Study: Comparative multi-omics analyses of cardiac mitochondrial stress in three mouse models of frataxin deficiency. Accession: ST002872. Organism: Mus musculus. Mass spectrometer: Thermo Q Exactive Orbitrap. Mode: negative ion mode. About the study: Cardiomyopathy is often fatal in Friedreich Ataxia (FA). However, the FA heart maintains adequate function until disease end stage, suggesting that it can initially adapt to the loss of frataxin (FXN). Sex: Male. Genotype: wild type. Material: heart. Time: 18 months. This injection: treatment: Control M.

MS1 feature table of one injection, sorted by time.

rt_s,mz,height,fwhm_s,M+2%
8,164.046,2.0e4,41,-
10,178.998,1.5e4,16,-
13,177.048,2.0e4,9,-
14,121.041,4.3e4,21,-
14,134.897,3.0e4,30,-
14,106.981,1.7e4,9,-
14,160.999,1.6e4,47,-
16,151.008,1.7e4,29,-
16,137.072,1.6e4,8,-
16,187.051,1.5e4,25,-
16,127.023,1.5e4,12,-
18,151.021,1.9e4,21,-
18,159.041,1.8e4,38,-
20,177.048,2.1e4,40,-
20,113.027,1.9e4,69,-
21,82.030,1.6e4,20,-
21,166.993,1.6e4,16,-
21,148.999,1.3e4,30,-
24,271.911,1.4e4,24,-
26,109.000,4.7e4,45,-
26,125.900,2.2e4,7,-
28,393.092,1.6e4,32,-
29,427.053,1.6e4,38,-
29,207.030,1.4e4,8,-
29,316.921,1.4e4,22,-
29,127.998,1.3e4,8,-
30,118.030,1.6e4,8,-
30,88.012,1.5e4,18,-
30,181.014,1.4e4,49,-
30,199.097,1.4e4,25,-
34,237.098,1.8e4,78,-
34,137.044,1.4e4,11,-
38,121.041,4.5e4,21,-
38,125.900,2.9e4,16,-
38,119.976,2.6e4,37,-
38,210.041,1.8e4,11,-
38,107.956,1.6e4,29,-
38,239.067,1.5e4,42,-
39,231.087,1.6e4,78,-
39,120.045,1.5e4,40,-
39,91.029,1.4e4,11,-
41,128.040,2.2e4,28,-
41,149.977,1.7e4,42,-
41,173.057,1.4e4,95,-
43,148.970,2.1e4,91,-
43,119.025,1.8e4,32,-
43,189.040,1.6e4,22,-
43,164.994,1.5e4,12,-
45,289.902,2.0e4,70,-
45,199.134,1.8e4,25,-
45,160.025,1.4e4,25,-
49,154.026,5.8e4,196,-
49,137.072,1.6e4,9,-
49,82.030,1.6e4,63,-
49,262.883,1.5e4,20,-
50,149.989,8.9e4,46,-
50,119.976,3.7e4,5,-
50,125.900,2.4e4,17,-
50,128.040,2.0e4,26,-
50,177.048,1.9e4,25,-
50,225.040,1.6e4,32,-
50,151.021,1.4e4,14,-
51,109.009,2.0e4,88,-
51,187.072,1.6e4,47,-
51,146.036,1.5e4,43,-
51,117.075,1.5e4,20,-
51,118.030,1.5e4,18,-
51,234.098,1.5e4,8,-
53,177.032,3.1e4,21,-
53,112.988,3.1e4,20,-
53,131.054,1.7e4,74,-
54,121.041,4.2e4,14,-
54,112.023,3.3e4,38,-
54,110.044,1.7e4,79,-
54,187.051,1.4e4,18,-
54,219.175,1.4e4,8,-
60,151.008,1.7e4,12,-
60,153.038,1.6e4,16,-
62,112.048,2.0e4,17,-
62,119.025,2.0e4,17,-
62,132.057,1.4e4,24,-
63,177.048,1.9e4,20,-
63,166.026,1.5e4,34,-
63,151.021,1.4e4,28,-
64,121.041,3.7e4,17,-
64,125.900,3.1e4,5,-
66,135.020,8.3e4,65,-
66,146.013,1.6e4,24,-
66,122.061,1.4e4,38,-
67,262.883,1.5e4,34,-
67,219.041,1.5e4,20,-
68,125.900,2.4e4,7,-
68,159.041,1.8e4,64,-
70,128.040,2.0e4,28,-
70,155.082,1.4e4,9,-
71,164.046,1.6e4,29,-
71,166.993,1.4e4,37,-
72,235.046,1.5e4,18,-
72,130.060,1.5e4,75,-
74,145.025,1.6e4,33,-
75,155.001,1.5e5,34,-
75,149.947,2.1e4,17,-
75,162.982,1.6e4,54,-
76,177.055,1.7e4,53,-
76,145.999,1.5e4,37,-
78,195.077,1.4e4,45,-
79,160.051,1.4e4,36,-
80,125.900,2.3e4,17,-
83,246.057,2.1e4,100,-
84,121.041,3.9e4,8,-
84,138.039,1.7e4,37,-
84,74.962,1.5e4,25,-
86,149.988,8.1e4,55,-
86,109.000,4.4e4,55,-
86,187.051,1.5e4,22,-
86,149.977,1.5e4,25,-
86,178.062,1.4e4,13,-
87,119.025,1.8e4,12,-
87,183.077,1.5e4,41,-
88,145.025,1.4e4,20,-
88,209.045,1.4e4,29,-
90,155.001,1.5e5,31,-
90,121.041,3.6e4,5,-
90,112.023,3.0e4,21,-
90,128.040,2.2e4,21,-
90,119.039,1.3e4,42,-
91,125.900,2.5e4,14,-
91,152.884,1.6e4,42,-
91,234.098,1.4e4,45,-
92,112.987,3.0e4,100,-
92,208.054,1.6e4,12,-
93,232.046,1.4e4,67,-
93,207.030,1.4e4,17,-
93,235.046,1.4e4,22,-
95,119.025,1.8e4,12,-
95,160.025,1.6e4,60,-
95,205.035,1.5e4,16,-
95,199.097,1.5e4,33,-
96,179.902,1.9e4,69,-
97,121.041,4.2e4,13,-
97,120.045,1.6e4,29,-
97,210.041,1.5e4,17,-
97,239.067,1.5e4,21,-
97,148.999,1.4e4,18,-
99,150.886,1.5e4,42,-
99,201.077,1.4e4,13,-
100,150.044,2.0e4,17,-
100,151.008,1.6e4,9,-
100,155.082,1.4e4,12,-
101,177.048,2.1e4,5,-
101,122.036,1.6e4,41,-
101,137.044,1.5e4,33,-
101,119.976,1.4e4,12,-
104,146.036,1.3e4,7,-
105,149.989,9.5e4,55,-
105,92.928,5.8e4,72,-
105,112.987,3.0e4,39,-
105,118.969,2.5e4,88,-
105,125.900,2.2e4,16,-
105,119.025,1.7e4,12,-
108,807.212,1.4e5,8,-
108,871.224,1.3e5,8,-
108,743.200,1.1e5,9,-
108,935.237,1.0e5,8,-
108,679.187,8.3e4,9,-
108,999.248,6.3e4,8,-
108,213.067,1.7e4,79,-
108,193.014,1.5e4,55,-
109,223.028,1.3e5,23,-
109,695.311,1.1e5,8,-
109,240.058,1.0e5,20,-
109,314.077,7.5e4,15,-
109,241.056,7.1e4,20,-
109,169.834,5.5e4,19,-
109,167.836,5.1e4,21,-
109,149.010,3.3e4,13,-
109,615.175,3.0e4,5,-
109,545.047,2.5e4,6,-
109,137.892,1.8e4,8,-
109,156.049,1.5e4,79,-
109,253.093,1.5e4,30,-
110,166.040,7.3e4,13,-
110,297.047,4.5e4,18,-
110,182.930,3.7e4,8,-
110,224.028,2.0e4,6,-
110,146.013,1.8e4,9,-
110,170.833,1.7e4,18,-
110,189.040,1.7e4,15,-
112,410.221,5.7e4,9,-
112,525.111,4.9e4,10,-
112,91.022,4.4e4,15,-
112,481.034,4.1e4,11,-
112,400.306,2.0e4,5,-
112,166.026,1.7e4,12,-
113,437.240,4.8e4,7,-
113,373.045,2.6e4,17,-
113,412.218,2.5e4,5,-
113,171.831,2.4e4,19,-
113,128.040,2.0e4,48,-
113,447.064,1.9e4,6,-
